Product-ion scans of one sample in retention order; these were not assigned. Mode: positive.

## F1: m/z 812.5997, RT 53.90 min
184.044(10000)
185.002(2324)
186.002(944)
207.921(300)
605.645(320)
627.542(592)
725.650(363)
753.470(9526)
754.219(359)
794.619(1009)

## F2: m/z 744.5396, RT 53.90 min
184.025(1050)
575.535(775)
601.553(956)
602.603(1428)
603.553(10000)

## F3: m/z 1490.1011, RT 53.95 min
705.621(445)
706.542(7407)
720.568(1307)
732.536(4727)
746.632(593)
758.564(4988)
772.560(1063)
784.571(10000)
785.521(639)
798.651(1425)
889.607(498)
967.713(809)
1431.007(1068)

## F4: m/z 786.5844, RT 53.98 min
184.030(10000)
185.023(3030)
186.026(1080)

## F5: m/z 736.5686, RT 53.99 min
184.033(10000)
185.019(2878)
186.000(1086)

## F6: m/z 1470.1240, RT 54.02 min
734.595(5762)
735.633(10000)
736.611(5713)
748.645(763)
749.616(1521)
750.609(964)
918.726(669)
919.726(438)
1411.141(500)

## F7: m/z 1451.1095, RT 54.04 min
716.609(912)
717.558(1514)
718.570(10000)
732.593(1082)
734.568(6133)
735.603(1543)
736.596(873)
748.680(1129)
901.622(320)
917.671(756)
1393.166(421)

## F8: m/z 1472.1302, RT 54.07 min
124.999(380)
184.072(10000)
185.076(2098)
186.076(1122)

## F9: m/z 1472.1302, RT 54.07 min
734.598(2583)
735.597(7290)
736.603(10000)
737.592(7837)
738.579(2710)
749.650(846)
750.606(1539)
751.647(1191)
752.607(504)
919.670(801)
920.691(695)
1413.197(746)

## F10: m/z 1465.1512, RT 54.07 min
731.632(6553)
734.599(8804)
745.626(547)
748.702(895)
819.732(307)
917.667(10000)
918.304(310)

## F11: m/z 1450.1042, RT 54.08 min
716.577(9980)
730.671(1302)
734.596(10000)
748.693(1943)
899.662(327)
917.714(829)
1391.202(435)

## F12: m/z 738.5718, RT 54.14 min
124.999(416)
184.072(10000)
185.076(4250)
186.076(4600)
187.080(1174)

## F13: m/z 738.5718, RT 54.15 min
183.994(10000)
185.003(5005)
185.992(5615)
187.013(1302)
679.411(318)

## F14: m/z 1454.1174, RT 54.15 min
718.636(5532)
719.624(10000)
720.644(4773)
732.722(488)
733.598(766)
734.681(6875)
735.638(4434)
736.587(3955)
738.637(421)
749.717(987)
750.881(306)
820.699(594)
901.470(561)
903.892(841)
917.530(1176)
918.774(343)
1394.846(461)

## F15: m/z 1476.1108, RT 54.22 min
734.528(8374)
735.594(8872)
742.581(9277)
743.577(10000)
748.592(1306)
749.596(1614)
756.682(1223)
757.632(1577)
917.777(657)
918.649(852)
925.737(563)
1418.014(1838)

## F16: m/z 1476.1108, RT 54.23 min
734.659(10000)
742.621(9614)
748.680(1037)
756.688(1138)
917.658(999)
1417.094(457)

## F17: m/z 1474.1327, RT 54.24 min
716.612(305)
733.692(304)
734.660(749)
735.743(4836)
736.664(5728)
737.579(10000)
738.603(9438)
739.684(3533)
740.728(715)
742.499(542)
748.541(506)
749.651(336)
750.577(1196)
751.684(1630)
752.672(1094)
919.854(564)
920.724(1171)
921.925(309)
1415.063(1254)

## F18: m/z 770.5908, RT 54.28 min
183.999(8711)
185.049(2234)
186.060(1080)
386.241(1145)
505.184(532)
629.483(2322)
647.562(946)
727.469(10000)
728.182(551)
752.559(366)

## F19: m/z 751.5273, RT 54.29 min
183.991(1189)
267.317(586)
364.212(6035)
365.204(9248)
366.230(10000)
367.157(2981)
385.238(1097)
386.254(3533)
387.234(4993)
388.208(2598)
610.541(754)
692.620(790)
733.507(4612)

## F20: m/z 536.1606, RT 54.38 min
149.044(4226)
167.054(1854)
221.083(881)
223.062(844)
225.041(354)
239.093(668)
281.049(5005)
299.060(10000)
341.016(603)
344.974(2234)
359.026(1488)
415.034(3826)

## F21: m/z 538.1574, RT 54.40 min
149.044(5752)
150.043(598)
151.041(1636)
167.054(2064)
169.051(598)
184.072(1300)
221.083(1062)
223.063(1060)
225.055(520)
239.094(858)
241.090(401)
281.049(3850)
282.049(1803)
283.046(4670)
299.060(8091)
300.060(4033)
301.057(10000)
343.013(880)
344.973(734)
345.977(344)
346.972(1637)
359.026(900)
360.027(602)
361.023(1897)
415.033(1130)
416.035(1390)
417.032(8911)
505.103(1758)

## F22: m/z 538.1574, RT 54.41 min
281.035(989)
282.018(505)
283.037(1343)
505.131(4072)
521.105(10000)
521.726(365)

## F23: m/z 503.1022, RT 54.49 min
149.044(10000)
167.054(3943)
221.082(1525)
239.093(1294)
264.265(350)
281.050(3782)
299.060(8135)
326.967(414)
341.014(928)
344.975(5845)
359.026(1774)
415.034(1692)

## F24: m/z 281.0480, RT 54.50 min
221.138(95)
251.001(88)
265.018(135)
266.996(67)
281.049(10000)

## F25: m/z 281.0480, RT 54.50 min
95.122(4255)
98.924(778)
123.019(938)
127.026(1685)
135.021(696)
163.024(1257)
203.150(2054)
207.186(4065)
209.120(1610)
222.236(1128)
224.269(358)
236.145(1746)
245.148(5713)
247.281(4004)
253.059(392)
263.176(10000)
263.844(894)

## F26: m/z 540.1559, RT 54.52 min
149.044(4692)
150.042(1410)
151.041(4238)
167.054(1981)
168.053(655)
169.050(1392)
223.077(944)
225.058(1335)
281.050(1442)
282.051(1058)
283.046(4944)
284.046(1824)
285.043(2148)
299.059(2649)
300.060(2839)
301.057(10000)
302.057(3396)
303.054(4446)
345.010(587)
346.971(2292)
347.970(1154)
348.970(2124)
361.023(1316)
362.025(803)
363.021(1208)
417.031(2534)
418.031(2249)
419.029(6357)

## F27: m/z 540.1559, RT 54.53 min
283.022(1477)
284.026(467)
285.085(583)
506.258(376)
507.112(3804)
522.200(498)
523.105(10000)
523.906(507)

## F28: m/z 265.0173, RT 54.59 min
184.922(73)
202.143(83)
253.125(63)
254.961(192)
265.018(10000)

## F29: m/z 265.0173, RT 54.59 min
95.030(483)
100.021(336)
123.146(666)
124.036(447)
127.103(977)
138.178(354)
153.005(3298)
155.176(381)
163.019(828)
165.152(2406)
173.098(777)
178.164(313)
179.898(734)
183.048(1315)
185.046(1090)
191.134(846)
193.215(1190)
203.184(363)
205.178(2074)
207.201(1238)
209.095(1043)
222.115(2434)
229.218(479)
247.282(10000)

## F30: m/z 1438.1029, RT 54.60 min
703.731(345)
704.606(9360)
718.673(1249)
734.607(10000)
735.574(443)
748.652(1459)
917.680(1045)
918.739(530)
1379.127(581)

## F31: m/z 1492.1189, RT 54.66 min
734.574(9385)
735.361(345)
748.618(1313)
756.682(540)
757.603(1681)
758.568(10000)
759.370(479)
772.564(1151)
917.677(586)
941.753(801)
1432.982(627)

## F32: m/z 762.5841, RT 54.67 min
183.961(10000)
184.967(2598)
186.020(396)
373.270(543)
390.253(1315)
478.340(541)
479.356(345)
496.361(692)
505.365(550)
522.683(360)

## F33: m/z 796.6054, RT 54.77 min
184.015(10000)
184.993(2598)
186.023(672)
655.612(551)
753.515(2603)

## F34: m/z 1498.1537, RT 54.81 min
124.999(514)
184.072(10000)
185.076(2042)
186.076(1189)

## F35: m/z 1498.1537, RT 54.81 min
734.565(2021)
735.604(7363)
736.604(10000)
737.561(6772)
738.565(2321)
749.590(1031)
750.634(1669)
751.618(1087)
760.599(1802)
761.598(7632)
762.597(9258)
763.582(7930)
764.585(2856)
774.563(339)
775.604(1185)
776.639(1478)
777.656(997)
778.709(671)
919.653(500)
920.697(406)
944.749(314)
946.773(892)
1438.052(436)
1439.067(1476)

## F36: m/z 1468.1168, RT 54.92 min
734.603(9775)
735.592(10000)
748.587(1587)
749.579(1411)
917.638(484)
918.614(764)
1410.140(601)

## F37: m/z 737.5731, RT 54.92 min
124.999(315)
184.072(10000)
185.076(3521)
186.076(2839)
187.080(353)

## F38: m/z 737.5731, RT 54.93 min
184.021(10000)
184.980(3403)
185.992(3047)
186.994(754)

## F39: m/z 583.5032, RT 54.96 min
135.064(303)
171.071(395)
175.148(478)
187.179(333)
201.125(548)
203.145(513)
241.216(320)
259.240(338)
267.235(604)
269.235(2113)
271.281(308)
277.202(544)
279.227(10000)
281.285(450)
285.204(1481)
287.126(482)
297.309(302)
419.324(402)
425.410(563)
463.492(379)
491.436(1625)
509.454(792)
547.565(563)
565.504(2646)

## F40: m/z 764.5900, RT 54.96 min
124.999(453)
184.072(10000)
185.076(3928)
186.077(4316)
187.080(994)

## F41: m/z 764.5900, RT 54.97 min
184.041(10000)
185.033(4602)
186.018(4407)
186.999(1224)
623.621(341)

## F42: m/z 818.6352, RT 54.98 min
183.955(2925)
633.676(642)
677.553(5830)
759.620(543)
760.583(10000)
761.277(346)

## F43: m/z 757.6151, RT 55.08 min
184.004(10000)
574.769(322)
697.714(475)
698.461(2878)
739.667(1492)

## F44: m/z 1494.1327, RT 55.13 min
734.617(8960)
748.616(1661)
760.591(10000)
761.552(343)
774.682(1340)
917.673(504)
943.679(508)
1435.045(514)

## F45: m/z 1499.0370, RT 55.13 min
706.605(724)
734.653(9268)
735.695(1580)
736.623(4136)
737.575(5566)
738.658(5151)
739.851(1875)
740.707(938)
748.801(1562)
750.683(775)
751.756(1225)
752.609(596)
761.637(1726)
762.527(2993)
763.686(3882)
764.488(3394)
765.632(1842)
766.654(10000)
768.692(931)
780.704(1763)
794.638(839)
834.635(831)
862.563(616)
949.067(1334)
949.814(726)
1316.877(759)
1369.220(681)
1441.101(3230)

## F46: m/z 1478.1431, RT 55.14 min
718.571(10000)
732.566(1148)
734.649(1882)
744.618(4128)
748.687(407)
758.633(378)
760.584(7715)
761.571(301)
774.693(1492)
901.666(341)
943.711(712)
1419.185(462)

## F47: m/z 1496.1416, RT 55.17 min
734.574(6284)
735.567(10000)
736.577(5918)
748.647(593)
749.570(1687)
750.654(900)
760.583(6055)
761.559(9619)
762.545(5366)
774.648(762)
775.686(1621)
776.687(1047)
918.729(674)
919.707(355)
943.831(305)
944.700(462)
945.615(402)
1437.100(1013)

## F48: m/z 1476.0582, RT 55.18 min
716.674(10000)
718.712(1490)
724.487(339)
725.371(600)
726.501(850)
731.881(511)
734.581(1276)
742.719(1033)
745.118(1045)
756.662(318)
758.744(776)
760.604(5957)
761.247(668)
774.753(2358)
1293.182(549)
1416.012(566)

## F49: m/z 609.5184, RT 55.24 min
171.186(381)
185.138(384)
225.097(390)
261.259(377)
277.287(597)
279.245(10000)
279.993(357)
287.186(336)
305.328(760)
311.303(660)
355.033(1394)
535.597(388)
591.515(2822)

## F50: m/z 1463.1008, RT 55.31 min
700.532(431)
702.530(571)
703.635(3884)
705.076(344)
706.688(891)
716.687(445)
747.858(356)
757.953(1016)
760.587(8311)
761.609(1144)
884.674(456)
885.683(3796)
886.579(2465)
889.726(778)
943.752(10000)
944.628(442)
1404.254(637)
1445.196(856)

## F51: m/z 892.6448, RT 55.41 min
706.993(343)
707.626(10000)
708.671(544)
734.724(302)
760.718(455)
761.709(343)
794.744(356)
832.580(482)
833.772(312)
834.578(5337)
874.584(1135)

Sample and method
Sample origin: Mus musculus
Sample: strain: C57BL/6J; method: LC-MS/MS lipidomics, HSS T3 column, Velos Orbitrap, positive mode; material: lung
Study: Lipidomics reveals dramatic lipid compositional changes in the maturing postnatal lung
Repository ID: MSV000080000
